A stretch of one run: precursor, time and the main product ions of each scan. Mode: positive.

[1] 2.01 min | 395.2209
{"peak_mz": [110.0710, 266.1253, 155.0893, 217.1161, 249.0993, 339.2100, 267.1193, 221.1026, 300.1498, 363.1780, 168.0994, 209.0921, 181.0952, 176.0861, 345.1593, 328.1382, 84.0453, 70.0668], "height": [100, 99, 68, 47, 27, 22, 21, 19, 15, 15, 14, 14, 13, 12, 12, 11, 10, 10]}

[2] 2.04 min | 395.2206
{"peak_mz": [110.0717, 266.1251, 155.0919, 217.1202, 249.0995, 70.0668, 302.1606, 123.0592, 222.1113, 120.0864, 218.1197, 322.1721, 329.1365, 114.1000, 235.1244, 328.1405, 176.0762, 345.1818], "height": [100, 64, 55, 30, 24, 23, 16, 16, 13, 9, 9, 8, 8, 8, 8, 8, 7, 7]}

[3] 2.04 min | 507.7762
{"peak_mz": [217.1180, 314.1719, 363.1736, 474.2142, 345.1647, 208.1070, 346.1560, 266.1260, 473.2260, 155.0917, 246.1217, 327.1539, 235.1158, 287.1632, 70.0675, 199.1089, 328.1724, 491.2375], "height": [100, 73, 37, 34, 33, 31, 28, 28, 28, 25, 20, 19, 18, 16, 15, 15, 14, 14]}

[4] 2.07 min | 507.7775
{"peak_mz": [217.1184, 314.1733, 363.1795, 266.1258, 474.2101, 191.0836, 345.1674, 346.1516, 473.2249, 328.1845, 110.0701, 235.1189, 286.1367, 315.1719, 300.1481, 327.1603, 70.0669, 491.2402], "height": [100, 50, 36, 35, 27, 24, 21, 21, 20, 16, 16, 14, 11, 11, 10, 10, 10, 10]}

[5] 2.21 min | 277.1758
{"peak_mz": [183.1486, 211.1439, 70.0681, 86.0972, 244.1305, 147.0738, 169.1337, 84.0461, 153.1441, 184.1513, 212.1472, 197.1244, 264.2120, 194.1295, 137.0730, 198.1260, 227.1014, 151.1201], "height": [100, 59, 53, 39, 34, 34, 28, 24, 18, 17, 17, 15, 13, 12, 11, 11, 11, 11]}

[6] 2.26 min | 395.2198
{"peak_mz": [266.1220, 155.0920, 217.1179, 363.1772, 229.1597, 249.0996, 110.0731, 221.1044, 86.0981, 70.0662, 208.1092, 207.0989, 183.1454, 345.1762, 211.1387, 201.1250, 166.0913, 165.0963], "height": [100, 73, 59, 57, 52, 49, 42, 33, 31, 26, 19, 19, 18, 18, 18, 16, 16, 15]}

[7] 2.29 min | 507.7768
{"peak_mz": [217.1179, 491.2393, 314.1707, 266.1230, 213.1299, 363.1778, 346.1586, 208.1009, 244.1603, 345.1596, 155.0919, 110.0717, 474.2221, 473.2293, 300.1522, 235.1163, 238.1300, 207.1177], "height": [100, 27, 25, 25, 25, 25, 24, 21, 18, 17, 17, 17, 16, 15, 14, 13, 13, 12]}

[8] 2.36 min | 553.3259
{"peak_mz": [230.1127, 229.1549, 212.1044, 244.1270, 245.1172, 231.1191, 211.1431, 183.1474, 70.0655, 213.0999, 325.1917, 309.1471, 343.1924, 440.2420, 283.1447, 327.1841, 308.1782, 326.1968], "height": [100, 44, 26, 15, 14, 13, 12, 11, 11, 10, 9, 9, 8, 7, 7, 7, 6, 6]}

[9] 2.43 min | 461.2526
{"peak_mz": [263.1419, 229.1557, 360.1909, 157.0951, 169.1346, 197.1276, 72.0840, 264.1363, 198.1353, 205.0923, 361.2073, 185.0784, 328.2066, 139.1223, 251.1456, 299.1324, 170.1360, 211.1367], "height": [100, 72, 53, 30, 26, 26, 19, 18, 18, 17, 14, 13, 12, 11, 11, 11, 10, 10]}

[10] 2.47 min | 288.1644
{"peak_mz": [110.0721, 178.1326, 223.1581, 251.1541, 116.0711, 83.0616, 111.0700, 229.1511, 273.1099, 122.0712, 162.1042, 173.0611, 211.1549, 105.0542, 224.0641, 155.0489, 95.0631, 274.2066], "height": [100, 43, 39, 15, 15, 12, 10, 10, 8, 8, 8, 7, 7, 7, 7, 7, 6, 6]}

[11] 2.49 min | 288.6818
{"peak_mz": [110.0717, 178.1337, 223.1546, 251.1404, 111.0735, 70.0677, 95.0643, 206.1217, 116.0691, 234.1221, 171.1293, 179.1341, 98.0564, 108.0676, 202.1024, 193.1420, 270.1786, 150.0653], "height": [100, 66, 50, 34, 23, 21, 16, 16, 15, 13, 10, 9, 8, 8, 7, 7, 7, 7]}

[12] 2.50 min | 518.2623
{"peak_mz": [518.2579, 419.1940, 306.1074, 373.1822, 183.1577, 420.1873, 251.1425, 156.0664, 209.0666, 254.1212, 232.1409, 307.1174, 86.0969, 169.1339, 374.6986, 165.0553, 226.1105, 229.1418], "height": [100, 57, 37, 19, 13, 11, 11, 10, 9, 8, 8, 8, 8, 8, 7, 7, 7, 7]}

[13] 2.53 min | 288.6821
{"peak_mz": [110.0723, 223.1529, 178.1335, 116.0718, 224.1604, 251.1490, 70.0676, 206.1253, 234.1199, 166.0584, 86.0970, 95.0601, 111.0747, 183.1519, 179.1412, 167.1503, 112.0800, 138.0640], "height": [100, 54, 47, 19, 17, 17, 16, 12, 10, 10, 9, 7, 7, 5, 4, 4, 3, 3]}

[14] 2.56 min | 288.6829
{"peak_mz": [110.0733, 178.1339, 223.1559, 251.1493, 70.0681, 116.0715, 179.1352, 206.1268, 224.1582, 95.0603, 83.0602, 252.1612, 82.0531, 93.0473, 234.1273, 111.0722, 86.0991, 166.0655], "height": [100, 46, 41, 16, 15, 9, 7, 7, 7, 4, 4, 4, 4, 3, 3, 3, 3, 3]}

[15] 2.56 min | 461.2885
{"peak_mz": [360.1937, 263.1386, 361.1909, 169.1308, 264.1471, 198.1262, 197.1254, 364.2206, 195.1141, 348.1881, 251.1374, 417.6743, 167.1093, 224.1599, 98.0633, 433.2014, 72.0850, 213.1142], "height": [100, 87, 35, 31, 21, 16, 14, 12, 11, 10, 8, 8, 8, 8, 8, 8, 7, 7]}

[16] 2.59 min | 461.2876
{"peak_mz": [263.1385, 360.1946, 169.1327, 361.1943, 264.1424, 364.2227, 110.0714, 98.0601, 217.1310, 197.1259, 251.1402, 318.2034, 223.1587, 280.0857, 195.1164, 304.1805, 273.1113, 272.1838], "height": [100, 75, 55, 48, 41, 35, 17, 16, 14, 12, 11, 10, 10, 10, 9, 9, 9, 9]}

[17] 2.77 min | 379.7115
{"peak_mz": [217.1335, 245.1307, 183.1159, 229.1249, 199.1068, 84.0804, 316.1677, 171.1108, 227.1115, 120.0820, 356.1700, 70.0677, 268.1603, 143.1201, 72.0817, 344.1755, 329.1884, 326.1659], "height": [100, 31, 26, 23, 21, 15, 14, 14, 13, 11, 11, 11, 11, 10, 8, 8, 8, 7]}

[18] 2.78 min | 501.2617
{"peak_mz": [230.1132, 217.1367, 337.2313, 301.1899, 365.2046, 183.1495, 229.0960, 261.1194, 233.1295, 408.1740, 213.0906, 399.1886, 416.2290, 231.1163, 188.1781, 274.1844, 155.0884, 224.1435], "height": [100, 45, 38, 31, 24, 23, 21, 20, 20, 20, 19, 15, 14, 14, 13, 12, 12, 12]}

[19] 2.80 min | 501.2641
{"peak_mz": [230.1128, 183.1490, 213.0844, 155.0825, 261.1255, 337.2258, 136.0749, 70.0673, 252.1345, 231.1148, 217.1354, 120.0787, 245.1267, 204.1405, 240.1690, 365.2187, 229.0958, 269.1608], "height": [100, 42, 33, 32, 26, 26, 20, 19, 17, 17, 15, 14, 14, 12, 12, 12, 11, 11]}

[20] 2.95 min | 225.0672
{"peak_mz": [179.0604, 207.0520, 180.0657, 225.0697, 171.0545, 152.0463, 208.0576, 181.0824, 159.0671, 170.0555, 130.0573, 197.0745, 178.1006, 153.0475, 179.1344, 184.0822], "height": [100, 39, 17, 16, 12, 11, 8, 6, 5, 5, 5, 5, 4, 3, 3, 3]}

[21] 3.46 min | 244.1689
{"peak_mz": [244.1702, 159.0698, 160.0716, 185.0827, 184.0770, 172.0768, 175.0625, 173.0848, 242.1561, 130.0363, 158.0605, 86.0969, 70.0347, 162.0593, 198.1079, 167.0760, 146.0632, 176.0676], "height": [100, 40, 18, 16, 16, 15, 12, 10, 9, 6, 6, 6, 5, 4, 4, 4, 4, 3]}

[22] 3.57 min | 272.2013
{"peak_mz": [272.2030, 270.1866, 184.0765, 159.0703, 185.0828, 172.0730, 186.0944, 240.1449, 178.0442, 239.0982, 183.0719, 120.0446, 206.0457, 215.1009, 162.0558, 173.0865, 212.1290, 160.0658], "height": [100, 49, 33, 32, 16, 15, 14, 14, 11, 11, 9, 9, 9, 8, 8, 8, 8, 7]}

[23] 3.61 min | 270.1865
{"peak_mz": [184.0769, 159.0677, 270.1842, 179.0597, 225.0691, 168.0815, 178.0505, 224.0536, 207.0605, 197.0717, 198.0840, 210.0910, 268.2021, 185.0772, 186.0853, 127.0651, 156.0586, 172.0787], "height": [100, 90, 71, 51, 51, 32, 29, 28, 24, 23, 20, 20, 20, 18, 18, 17, 17, 17]}

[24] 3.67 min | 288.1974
{"peak_mz": [286.1817, 270.1857, 159.0683, 160.0748, 186.0900, 172.0756, 184.0759, 200.0773, 188.0640, 198.0925, 199.0957, 175.0572, 210.0813, 118.0687, 120.0791, 138.0636, 185.0814, 240.1136], "height": [100, 92, 67, 46, 38, 32, 28, 20, 19, 17, 15, 14, 12, 11, 11, 11, 11, 10]}

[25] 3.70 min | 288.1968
{"peak_mz": [288.1982, 270.1833, 159.0698, 198.0907, 286.1847, 184.0759, 160.0742, 175.0614, 271.1890, 176.0674, 158.0604, 186.0646, 172.0704, 185.0691, 199.0934, 173.0860, 229.1494, 240.2323], "height": [100, 58, 54, 47, 35, 30, 25, 19, 16, 16, 14, 13, 13, 11, 10, 10, 9, 9]}

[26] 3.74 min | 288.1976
{"peak_mz": [159.0675, 270.1841, 288.2003, 286.1844, 172.0744, 160.0724, 271.1897, 184.0790, 187.0641, 175.0622, 162.0553, 156.0823, 198.0948, 200.0963, 145.0557, 173.0831, 272.1922, 147.0741], "height": [100, 92, 57, 31, 28, 25, 19, 17, 15, 14, 11, 11, 10, 8, 8, 7, 7, 6]}

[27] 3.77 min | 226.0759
{"peak_mz": [180.0678, 179.0607, 181.0745, 212.0570, 208.0638, 153.0521, 183.0520, 213.0616, 184.0630, 207.0556, 182.0750, 197.0595], "height": [100, 31, 30, 15, 6, 5, 4, 3, 3, 3, 2, 2]}

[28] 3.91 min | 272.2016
{"peak_mz": [272.2018, 270.1848, 159.0653, 184.0770, 172.0777, 186.0894, 185.0856, 160.0711, 198.0926, 146.0633, 175.0648, 168.0789, 199.0962, 130.0645, 174.0826, 128.1091, 161.0733, 176.0657], "height": [100, 59, 45, 31, 18, 14, 14, 10, 7, 6, 5, 5, 3, 3, 3, 2, 2, 2]}

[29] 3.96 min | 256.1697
{"peak_mz": [175.0611, 186.0576, 159.0681, 188.0663, 172.0751, 158.0586, 162.0577, 184.0753, 119.0685, 146.0615, 200.1095, 173.0755, 147.0634, 202.0879, 201.0795, 160.0652, 185.0818, 131.0694], "height": [100, 87, 83, 36, 33, 31, 30, 30, 25, 25, 23, 19, 15, 14, 11, 11, 11, 10]}

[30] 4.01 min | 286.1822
{"peak_mz": [286.1812, 159.0691, 184.0740, 198.0907, 175.0628, 186.0671, 172.0757, 183.0686, 162.0543, 174.0539, 188.0654, 130.0696, 185.0821, 240.1395, 212.1109, 199.0957, 160.0698, 284.2044], "height": [100, 95, 74, 49, 44, 27, 23, 22, 20, 19, 15, 14, 13, 12, 11, 9, 8, 8]}

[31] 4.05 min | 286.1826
{"peak_mz": [286.1815, 198.0909, 159.0670, 175.0610, 184.0761, 172.0757, 183.0711, 162.0540, 188.0695, 185.0820, 160.0704, 146.0600, 202.0854, 284.1975, 158.0599, 156.0797, 174.0570, 199.0923], "height": [100, 68, 66, 49, 31, 28, 25, 23, 17, 16, 13, 10, 10, 9, 9, 9, 8, 8]}

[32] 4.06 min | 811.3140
{"peak_mz": [425.1378, 426.1337, 292.1715, 427.1447, 758.4157, 156.0822, 432.1921, 437.1492, 293.1748, 332.1551, 361.3245, 430.9870], "height": [100, 29, 16, 13, 8, 8, 7, 7, 6, 6, 6, 5]}

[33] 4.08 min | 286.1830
{"peak_mz": [286.1801, 159.0679, 198.0903, 184.0751, 175.0602, 172.0745, 158.0626, 186.0814, 174.0520, 183.0662, 162.0536, 199.0900, 188.0735, 176.0663, 156.0798, 185.0805, 146.0594, 228.1268], "height": [100, 52, 41, 37, 24, 22, 14, 14, 13, 12, 11, 11, 10, 10, 8, 8, 7, 6]}

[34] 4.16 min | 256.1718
{"peak_mz": [175.0620, 184.0735, 159.0642, 186.0592, 185.0795, 172.0763, 147.0650, 160.0796, 200.0686, 173.0777, 188.0658, 146.0611, 155.0727, 176.0676, 198.0895, 201.0706, 166.0641, 130.0716], "height": [100, 48, 37, 30, 25, 25, 21, 10, 10, 9, 9, 8, 7, 7, 7, 6, 6, 5]}

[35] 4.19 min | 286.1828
{"peak_mz": [286.1808, 198.0898, 159.0672, 172.0749, 175.0627, 184.0742, 200.0732, 162.0530, 183.0690, 158.0567, 186.0799, 174.0558, 185.0849, 188.0703, 284.2047, 202.0905, 146.0623, 240.1338], "height": [100, 52, 48, 30, 24, 20, 14, 14, 14, 12, 11, 9, 7, 7, 7, 6, 6, 5]}

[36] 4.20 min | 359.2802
{"peak_mz": [260.1642, 261.1762, 155.0727, 259.9773, 176.0676, 175.0626, 258.1715, 260.0627, 189.0798], "height": [100, 16, 11, 9, 7, 6, 6, 6, 5]}

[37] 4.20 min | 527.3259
{"peak_mz": [270.1836, 272.2021, 527.3210, 260.1655, 357.1944, 271.1930, 381.2585, 70.0668, 171.1377, 109.0239, 187.0430, 184.0836, 382.2858, 120.0793, 159.0992, 211.1271, 525.2991, 186.0845], "height": [100, 34, 14, 14, 13, 11, 11, 10, 10, 10, 9, 8, 8, 8, 7, 7, 7, 6]}

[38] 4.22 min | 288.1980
{"peak_mz": [288.1978, 159.0681, 286.1824, 198.0925, 184.0765, 175.0634, 172.0764, 162.0536, 186.0868, 199.0950, 212.1091, 183.0675, 158.0618, 188.0694, 130.0640, 185.0857, 173.0779, 147.0677], "height": [100, 47, 36, 23, 17, 13, 12, 11, 9, 8, 5, 4, 4, 3, 3, 3, 3, 3]}

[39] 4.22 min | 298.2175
{"peak_mz": [298.2170, 296.1988, 158.0637, 172.0691, 159.0600, 157.0955, 164.0578, 183.0676, 184.0735, 231.0256, 146.0616, 231.1903, 256.1680, 145.0482, 96.0445, 160.0736, 186.0854, 162.0555], "height": [100, 29, 28, 22, 21, 15, 13, 12, 12, 11, 11, 11, 10, 9, 9, 8, 8, 7]}

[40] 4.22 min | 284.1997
{"peak_mz": [198.0911, 184.0760, 159.0660, 186.0547, 172.0737, 284.2011, 183.0683, 176.0703, 158.0590, 188.0692, 212.1057, 185.0832, 160.0720, 240.1393, 174.0544, 162.0558, 196.0755, 199.0976], "height": [100, 64, 54, 36, 31, 25, 22, 20, 19, 15, 15, 15, 14, 14, 13, 12, 12, 12]}

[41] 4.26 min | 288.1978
{"peak_mz": [288.1955, 159.0662, 286.1801, 198.0896, 175.0611, 184.0764, 162.0547, 186.0858, 172.0760, 158.0603, 160.0702, 188.0697, 212.1070, 183.0679, 185.0796, 199.0961, 200.1030, 176.0676], "height": [100, 33, 32, 18, 16, 12, 12, 11, 9, 7, 5, 5, 5, 4, 4, 3, 3, 3]}

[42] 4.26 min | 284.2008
{"peak_mz": [159.0690, 198.0898, 184.0763, 172.0743, 284.1992, 175.0619, 186.0578, 188.0680, 212.1097, 174.0539, 162.0583, 183.0715, 158.0585, 156.0829, 240.1365, 146.0601, 170.0805, 210.1001], "height": [100, 98, 61, 40, 38, 32, 27, 19, 19, 18, 18, 17, 16, 15, 15, 14, 9, 9]}

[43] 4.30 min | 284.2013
{"peak_mz": [184.0743, 198.0911, 159.0672, 172.0762, 284.1991, 175.0631, 183.0670, 162.0553, 185.0847, 186.0631, 202.0852, 240.1410, 158.0602, 176.0680, 160.0732, 212.1034, 156.0791, 199.0971], "height": [100, 98, 94, 61, 53, 50, 36, 30, 26, 26, 24, 23, 23, 21, 20, 15, 15, 12]}

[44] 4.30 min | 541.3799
{"peak_mz": [270.1837, 272.2006, 271.1848, 273.1982, 286.1811, 354.4272, 516.4032, 172.0811, 258.2737, 395.4778, 199.0959, 268.1809, 175.0624, 185.0840, 264.1045, 226.1200, 380.1387, 498.0709], "height": [100, 90, 11, 10, 6, 5, 4, 4, 4, 4, 3, 3, 3, 3, 3, 3, 3, 2]}

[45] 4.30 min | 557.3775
{"peak_mz": [270.1846, 288.1958, 272.1976, 286.1824, 271.1856, 273.2044, 289.2048, 298.2198, 172.0728, 467.7752, 424.3567, 146.0554, 173.0776, 284.2075, 437.2029, 489.0783, 210.0908, 438.1898], "height": [100, 72, 68, 41, 25, 20, 17, 12, 12, 10, 9, 8, 7, 7, 6, 6, 6, 6]}

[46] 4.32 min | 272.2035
{"peak_mz": [272.2020, 270.1867, 159.0681, 184.0756, 172.0756, 185.0820, 160.0719, 186.0878, 173.0807, 198.0906, 168.0793, 158.0605, 175.0625, 145.0491, 169.0833, 200.1052, 146.0617, 199.0956], "height": [100, 43, 41, 32, 20, 14, 5, 5, 4, 4, 3, 2, 1, 1, 1, 1, 1, 1]}

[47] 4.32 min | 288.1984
{"peak_mz": [288.1963, 159.0679, 286.1799, 162.0539, 198.0912, 175.0633, 172.0755, 184.0749, 186.0871, 158.0615, 160.0734, 188.0704, 173.0770, 176.0680, 183.0685, 146.0606, 212.1066, 185.0780], "height": [100, 31, 21, 11, 10, 10, 10, 10, 9, 5, 4, 4, 3, 3, 3, 3, 2, 2]}

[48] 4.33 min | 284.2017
{"peak_mz": [198.0901, 184.0755, 159.0673, 172.0748, 175.0621, 284.2000, 186.0602, 162.0532, 158.0593, 183.0656, 185.0824, 240.1394, 174.0536, 212.1090, 199.0984, 226.1189, 146.0578, 200.0727], "height": [100, 61, 43, 30, 28, 25, 23, 22, 19, 18, 18, 15, 14, 13, 11, 10, 9, 9]}

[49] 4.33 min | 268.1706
{"peak_mz": [184.0755, 185.0821, 159.0674, 172.0757, 168.0815, 186.0899, 198.0913, 173.0814, 200.1047, 158.0594, 199.1031], "height": [100, 37, 35, 17, 12, 11, 9, 3, 2, 2, 2]}

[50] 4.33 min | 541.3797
{"peak_mz": [270.1873, 272.2004, 271.1907, 273.2010, 274.2073, 286.1831, 413.3973, 395.4770, 254.1308, 258.1605, 261.1701, 372.1517, 439.2169, 185.0870, 240.9140, 381.2946], "height": [100, 79, 17, 13, 6, 6, 3, 3, 3, 3, 2, 2, 2, 2, 2, 2]}

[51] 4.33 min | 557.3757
{"peak_mz": [272.2006, 270.1844, 286.1805, 288.1939, 287.1822, 289.1934, 271.1854, 159.0665, 396.3521, 290.1893, 225.1046, 232.9569, 198.0841, 174.0598, 356.6862, 184.0729, 516.3732, 186.0934], "height": [100, 78, 76, 47, 19, 16, 11, 6, 6, 6, 6, 6, 5, 5, 5, 5, 5, 5]}

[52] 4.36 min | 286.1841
{"peak_mz": [286.1823, 198.0919, 184.0753, 159.0680, 172.0755, 183.0675, 162.0553, 175.0613, 158.0601, 199.0966, 185.0823, 160.0724, 240.1370, 186.0798, 212.1049, 156.0806, 176.0704, 202.0844], "height": [100, 69, 60, 51, 22, 20, 20, 16, 14, 14, 13, 9, 9, 8, 7, 7, 6, 6]}

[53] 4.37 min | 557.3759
{"peak_mz": [270.1852, 286.1797, 272.2025, 288.1992, 271.1892, 287.1840, 273.2094, 289.1941, 437.1757, 160.0773, 274.1848, 244.1206, 197.9729, 382.8774, 399.3148, 162.0551, 217.0771, 360.1984], "height": [100, 69, 44, 39, 21, 17, 13, 6, 5, 5, 4, 4, 4, 3, 3, 3, 3, 3]}

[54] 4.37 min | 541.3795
{"peak_mz": [270.1844, 272.2035, 271.1897, 273.2022, 160.0731, 146.1091, 382.1917], "height": [100, 43, 13, 5, 5, 3, 2]}

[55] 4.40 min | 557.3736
{"peak_mz": [270.1852, 288.1953, 272.2012, 286.1889, 271.1909, 273.1985, 317.9177, 284.2080, 271.8958, 298.2245, 287.1864, 387.2438, 283.2737, 229.0050, 184.0821, 554.3475, 289.1860, 273.7888], "height": [100, 63, 57, 38, 21, 19, 10, 8, 7, 7, 7, 7, 6, 5, 5, 5, 5, 4]}

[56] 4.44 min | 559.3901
{"peak_mz": [270.1839, 272.1994, 288.1941, 271.1919, 289.1971, 273.2045, 292.1730, 185.0866, 290.1953, 298.1734, 159.0709, 248.0910, 274.1886, 211.1270, 175.0625, 287.1784, 287.9922, 275.1890], "height": [100, 60, 53, 40, 22, 13, 7, 6, 6, 5, 4, 4, 4, 3, 3, 3, 3, 3]}

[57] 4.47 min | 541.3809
{"peak_mz": [272.2006, 270.1855, 273.2043, 271.1871], "height": [100, 56, 10, 8]}

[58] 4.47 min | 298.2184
{"peak_mz": [298.2180, 159.0681, 172.0751, 184.0738, 296.1992, 186.0914, 173.0808, 198.0896, 210.0902, 145.0497, 183.0644, 185.0864, 158.0634, 162.0471, 216.1017, 160.0708, 176.0733, 163.0837], "height": [100, 35, 28, 17, 13, 11, 9, 7, 5, 5, 4, 4, 4, 4, 4, 4, 4, 3]}

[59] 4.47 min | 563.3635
{"peak_mz": [272.2022, 288.1979, 294.1863, 289.2001, 273.2027, 156.1539, 270.1783, 128.9616, 293.1729, 415.1365, 295.1947, 292.1721, 272.1096, 277.2652, 159.0668, 274.1779, 311.1905, 202.1022], "height": [100, 76, 44, 43, 39, 12, 8, 8, 8, 8, 8, 7, 7, 7, 6, 6, 6, 6]}

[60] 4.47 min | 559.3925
{"peak_mz": [272.2006, 288.1938, 270.1862, 289.2023, 273.2017, 271.1870, 172.0727, 285.1969, 159.0702, 286.1989, 552.8767, 407.4962, 173.0775, 242.1329], "height": [100, 94, 32, 24, 21, 14, 5, 4, 3, 3, 2, 2, 2, 2]}

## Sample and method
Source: Pseudomonas aeruginosa
MS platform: microTOF LC
Preparation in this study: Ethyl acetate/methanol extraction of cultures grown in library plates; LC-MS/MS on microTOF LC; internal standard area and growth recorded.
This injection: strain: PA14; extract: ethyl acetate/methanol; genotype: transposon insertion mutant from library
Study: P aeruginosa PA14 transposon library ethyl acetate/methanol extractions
